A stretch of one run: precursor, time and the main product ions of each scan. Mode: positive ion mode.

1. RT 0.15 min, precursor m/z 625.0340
477.9884: 42
540.0059: 109
558.0164: 41
622.0287: 999
623.0313: 175

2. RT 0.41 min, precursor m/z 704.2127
127.0388: 83
145.0497: 202
163.0603: 214
180.0871: 33
185.0419: 41
191.0392: 64
200.0446: 117
203.0530: 67
209.0504: 49
272.0648: 160
281.0703: 455
325.1119: 42
362.0972: 407
363.0999: 32
365.1057: 999
366.1077: 102
441.0919: 32

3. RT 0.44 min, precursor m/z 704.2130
127.0393: 111
145.0494: 200
163.0598: 225
185.0422: 51
191.0379: 60
200.0441: 125
203.0532: 60
209.0490: 36
272.0649: 147
281.0695: 481
282.0709: 36
325.1121: 38
362.0975: 497
363.0987: 51
365.1055: 999
366.1082: 95
399.0809: 31
441.0905: 46

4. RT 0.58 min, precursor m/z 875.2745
254.1003: 53
272.0630: 105
281.0708: 266
362.0978: 999
363.0981: 100
441.0911: 45
533.1550: 145
533.6514: 51

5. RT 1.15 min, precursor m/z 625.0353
477.9897: 37
540.0055: 101
558.0167: 38
622.0291: 999
623.0311: 174

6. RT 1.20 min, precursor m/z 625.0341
477.9894: 42
540.0060: 109
558.0164: 38
622.0289: 999
623.0317: 171

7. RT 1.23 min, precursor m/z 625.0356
477.9883: 36
540.0062: 101
558.0164: 34
622.0291: 999
623.0320: 180

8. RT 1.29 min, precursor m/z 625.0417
477.9895: 38
540.0061: 102
558.0166: 33
622.0294: 999
623.0325: 174

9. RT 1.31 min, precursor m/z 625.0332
477.9901: 35
540.0063: 101
558.0165: 34
622.0294: 999
623.0323: 176

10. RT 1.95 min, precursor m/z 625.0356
477.9897: 43
540.0065: 105
558.0173: 37
622.0294: 999
623.0320: 173

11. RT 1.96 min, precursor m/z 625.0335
477.9897: 39
540.0062: 103
558.0171: 38
622.0292: 999
623.0322: 178

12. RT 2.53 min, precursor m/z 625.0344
477.9895: 41
540.0062: 102
558.0157: 37
622.0291: 999
623.0319: 177

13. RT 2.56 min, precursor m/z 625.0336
477.9894: 47
540.0056: 111
558.0164: 39
622.0291: 999
623.0322: 186

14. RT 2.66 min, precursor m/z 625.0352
477.9889: 38
540.0062: 105
558.0165: 38
622.0286: 999
623.0315: 172

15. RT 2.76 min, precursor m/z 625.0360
477.9883: 38
540.0057: 109
558.0162: 36
622.0287: 999
623.0319: 179

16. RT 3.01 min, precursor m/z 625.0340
477.9896: 45
540.0059: 110
558.0169: 40
622.0291: 999
623.0316: 175

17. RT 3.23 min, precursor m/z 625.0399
477.9888: 42
540.0057: 104
558.0168: 39
622.0287: 999
623.0317: 183

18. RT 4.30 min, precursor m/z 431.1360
149.0945: 38
165.0909: 834
166.0938: 106
269.0806: 999
270.0838: 124

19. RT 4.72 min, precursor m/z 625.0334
477.9891: 40
540.0056: 108
558.0161: 39
622.0288: 999
623.0316: 170

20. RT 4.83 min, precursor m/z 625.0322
477.9886: 39
540.0057: 107
558.0164: 40
622.0287: 999
623.0319: 178

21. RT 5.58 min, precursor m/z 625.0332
477.9896: 38
540.0060: 104
558.0164: 36
622.0291: 999
623.0316: 177

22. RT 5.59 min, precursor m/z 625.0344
477.9893: 39
540.0062: 104
558.0170: 35
622.0289: 999
623.0318: 167

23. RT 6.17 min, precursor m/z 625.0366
477.9897: 40
540.0060: 106
558.0165: 36
622.0293: 999
623.0322: 178

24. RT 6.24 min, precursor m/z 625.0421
477.9893: 41
540.0059: 101
558.0170: 33
622.0289: 999
623.0320: 177

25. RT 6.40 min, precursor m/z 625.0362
477.9892: 37
540.0059: 102
558.0161: 33
622.0291: 999
623.0323: 178

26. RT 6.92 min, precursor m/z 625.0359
477.9894: 44
540.0060: 109
558.0167: 39
622.0284: 999
623.0317: 185

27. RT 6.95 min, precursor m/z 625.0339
477.9904: 40
540.0059: 105
558.0168: 38
622.0290: 999
623.0319: 169

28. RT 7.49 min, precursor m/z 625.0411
477.9891: 39
540.0055: 104
558.0173: 35
622.0289: 999
623.0317: 176

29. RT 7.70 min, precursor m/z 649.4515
649.4514: 999

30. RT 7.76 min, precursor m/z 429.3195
137.0951: 24
164.0840: 25
165.0901: 222
429.3195: 999

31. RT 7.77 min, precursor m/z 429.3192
109.1028: 27
123.1183: 26
165.0916: 252
166.0909: 27
429.3199: 999

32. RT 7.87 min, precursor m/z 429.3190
164.0755: 40
165.0901: 321
429.3180: 999

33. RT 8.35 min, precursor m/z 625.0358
477.9901: 41
540.0063: 103
558.0167: 37
622.0291: 999
623.0319: 175

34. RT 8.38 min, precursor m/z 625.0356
477.9899: 40
540.0062: 103
558.0167: 34
622.0294: 999
623.0323: 180

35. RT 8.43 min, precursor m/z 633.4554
633.3374: 30
633.4546: 999

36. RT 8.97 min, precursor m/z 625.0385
477.9896: 38
540.0067: 103
558.0170: 39
622.0293: 999
623.0319: 183

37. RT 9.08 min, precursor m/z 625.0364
477.9892: 34
540.0055: 101
558.0168: 32
622.0289: 999
623.0320: 175

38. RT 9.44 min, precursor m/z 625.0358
477.9894: 37
540.0062: 102
558.0163: 35
622.0294: 999
623.0321: 177

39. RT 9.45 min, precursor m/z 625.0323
477.9893: 41
540.0060: 110
558.0164: 38
622.0292: 999
623.0317: 174

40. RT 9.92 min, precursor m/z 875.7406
165.0911: 342
166.0970: 43
167.0710: 144
263.2373: 36
307.2629: 107
365.1068: 112
403.3568: 30
428.3651: 999
429.3711: 544
430.3759: 94
431.3798: 36
445.3732: 34
446.3743: 61

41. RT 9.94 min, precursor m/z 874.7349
133.0888: 37
164.0809: 36
165.0903: 410
166.0949: 68
167.0702: 167
203.1069: 40
205.1226: 32
307.2644: 155
365.1035: 122
403.3575: 47
428.3650: 999
429.3702: 616
430.3767: 102
445.3643: 38
446.3781: 57

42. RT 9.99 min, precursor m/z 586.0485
365.0994: 51
393.9710: 82
455.9891: 87
475.9960: 82
476.9933: 75
494.0027: 71
558.0168: 999
559.0179: 160
586.0508: 292

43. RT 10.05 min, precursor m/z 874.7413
165.0915: 344
166.0956: 44
167.0708: 114
217.1191: 30
245.2277: 35
263.2366: 31
307.2629: 148
365.1057: 84
403.3552: 39
428.3658: 999
429.3710: 527
430.3737: 102
445.3690: 35
446.3746: 45

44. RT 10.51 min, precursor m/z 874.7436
133.0858: 64
164.0826: 41
165.0913: 443
166.0929: 51
167.0706: 122
205.1196: 32
245.2263: 40
263.2366: 71
307.2622: 321
308.2640: 69
309.2771: 31
365.1074: 52
403.3568: 46
428.3649: 999
429.3713: 480
430.3754: 121
445.3702: 40
446.3718: 57
874.7445: 32

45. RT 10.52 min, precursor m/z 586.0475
393.9713: 79
413.9730: 88
455.9864: 150
475.9969: 156
495.9958: 77
558.0128: 999
559.0175: 130
586.0478: 428

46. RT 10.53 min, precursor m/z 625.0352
477.9892: 39
540.0057: 102
558.0162: 36
622.0289: 999
623.0316: 178

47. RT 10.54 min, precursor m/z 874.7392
133.0863: 52
165.0910: 331
166.0930: 50
167.0693: 161
195.1235: 36
203.1044: 50
204.1148: 33
245.2255: 53
263.2381: 76
307.2634: 309
308.2682: 58
309.2743: 30
365.1067: 101
428.3654: 999
429.3698: 489
430.3767: 119
431.3856: 31
437.3234: 32
445.3738: 43
446.3753: 55

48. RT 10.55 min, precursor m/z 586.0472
331.9595: 44
391.9775: 42
393.9709: 55
413.9735: 43
455.9890: 80
475.9883: 114
496.0047: 49
557.9291: 53
558.0178: 999
559.0162: 114
586.0486: 362

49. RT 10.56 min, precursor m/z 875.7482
133.0852: 61
165.0914: 303
166.0955: 42
167.0704: 144
177.1117: 35
203.1058: 33
204.1141: 32
205.1239: 30
245.2242: 45
263.2377: 61
307.2645: 425
308.2667: 72
365.1062: 59
403.3536: 30
428.3647: 999
429.3698: 405
430.3758: 118
437.3273: 51
445.3715: 37
446.3732: 42
447.3796: 34
873.2718: 39

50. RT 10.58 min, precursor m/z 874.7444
95.0852: 43
133.0853: 55
164.0833: 41
165.0908: 372
166.0955: 57
167.0716: 127
203.1101: 52
204.1137: 34
217.1174: 34
263.2360: 73
307.2639: 322
308.2652: 104
309.2755: 33
365.1076: 59
428.3662: 999
429.3702: 428
430.3751: 106
437.3268: 40
445.3658: 53
446.3776: 38
575.4989: 31
874.7516: 39

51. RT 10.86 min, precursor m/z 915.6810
89.0602: 45
111.1169: 40
133.0859: 94
151.1474: 39
175.0933: 32
177.1102: 38
179.1443: 37
195.1216: 50
239.1501: 47
245.2285: 106
263.2370: 208
307.2630: 999
308.2665: 266
309.2738: 104
351.2954: 38
482.3132: 38
641.3482: 35
657.3671: 81
658.3695: 34
774.0634: 53
794.4796: 33
915.6794: 241

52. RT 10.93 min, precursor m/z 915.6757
89.0601: 39
95.0831: 32
133.0865: 116
137.1302: 37
163.1465: 45
165.1246: 41
177.1115: 47
195.1202: 31
239.1483: 34
245.2243: 85
263.2377: 192
264.2427: 35
283.1728: 36
307.2630: 999
308.2639: 191
309.2751: 90
587.5062: 35
641.3597: 35
657.3613: 99
658.3641: 36
701.3961: 43
915.6821: 315

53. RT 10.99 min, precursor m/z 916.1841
89.0603: 52
109.1012: 38
133.0849: 165
135.1181: 31
149.1346: 33
177.1122: 49
195.1244: 41
207.1743: 31
245.2252: 126
246.2304: 44
263.2374: 195
264.2443: 36
307.2633: 999
308.2661: 252
309.2743: 72
310.2855: 38
657.3666: 76
658.3787: 38
701.3895: 68
794.4807: 33
916.1859: 321

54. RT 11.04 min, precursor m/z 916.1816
97.1010: 33
109.1010: 36
119.0882: 36
133.0866: 111
147.1199: 33
149.1337: 37
151.1033: 34
177.1136: 49
195.1211: 38
245.2275: 127
263.2374: 237
264.2397: 58
307.2621: 999
308.2682: 244
309.2798: 85
657.3641: 100
663.3746: 51
663.8617: 57
701.3938: 89
774.0424: 46
794.4858: 44
916.1823: 353

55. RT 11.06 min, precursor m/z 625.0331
477.9893: 38
540.0060: 103
558.0170: 36
622.0290: 999
623.0317: 175

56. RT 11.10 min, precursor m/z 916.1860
89.0591: 38
109.0998: 38
133.0842: 72
161.1315: 36
177.1107: 71
193.1622: 40
195.1216: 52
245.2263: 85
246.2314: 35
263.2362: 185
264.2404: 34
307.2626: 999
308.2667: 217
309.2789: 112
310.2822: 35
641.8683: 42
657.3663: 105
658.3745: 41
663.8668: 46
701.3926: 63
774.0396: 37
916.1805: 419

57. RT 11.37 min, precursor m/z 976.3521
97.1014: 43
133.0860: 116
135.1161: 45
177.1115: 46
239.1485: 41
245.2264: 77
263.2368: 172
264.2444: 59
307.2630: 999
308.2662: 233
309.2732: 71
525.2916: 55
729.4018: 52
729.9022: 43
751.4205: 48
882.5402: 62
883.0401: 65
972.7101: 96
973.2209: 95
974.2162: 59
974.7355: 208
976.3436: 221

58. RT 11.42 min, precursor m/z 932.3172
89.0607: 73
133.0867: 122
137.1309: 43
163.1469: 44
195.1258: 57
245.2254: 131
263.2397: 175
307.2626: 999
308.2663: 214
309.2749: 116
663.3807: 61
685.3886: 72
685.8744: 47
816.5000: 50
816.9844: 48
928.6912: 156
928.8865: 49
929.1922: 258
929.6987: 212
930.1956: 81
930.7102: 262
932.3239: 272

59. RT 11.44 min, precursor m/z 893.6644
89.0619: 56
133.0880: 90
147.1200: 44
177.1131: 54
195.1216: 80
239.1458: 45
245.2253: 144
263.2368: 244
264.2404: 72
283.2635: 53
307.2626: 999
308.2652: 303
497.3457: 43
613.3430: 65
619.3406: 45
619.8488: 51
641.3505: 83
657.3682: 103
752.0388: 47
772.9625: 46
891.6176: 58
893.6652: 273

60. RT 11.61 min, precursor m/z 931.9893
89.0599: 83
133.0877: 118
245.2243: 155
263.2381: 257
264.2396: 49
307.2631: 999
308.2673: 274
309.2746: 70
321.2377: 54
663.3737: 58
663.8748: 52
664.3751: 47
685.3770: 74
816.5000: 66
928.6904: 320
928.8911: 52
929.1329: 114
929.1981: 381
929.6974: 218
930.1989: 93
930.3096: 53
931.9808: 343

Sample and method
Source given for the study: food metagenome
Acquired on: maXis
Preparation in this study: Standard ethanol extraction of liquid foods; C18 reversed-phase UHPLC on a Bruker maXis Impact, positive polarity data-dependent MS/MS.
Method: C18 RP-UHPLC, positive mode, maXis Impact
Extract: ethanol
Material: Root_beer
Study: GFOP - Food - Plate8 normalLQ
Accession: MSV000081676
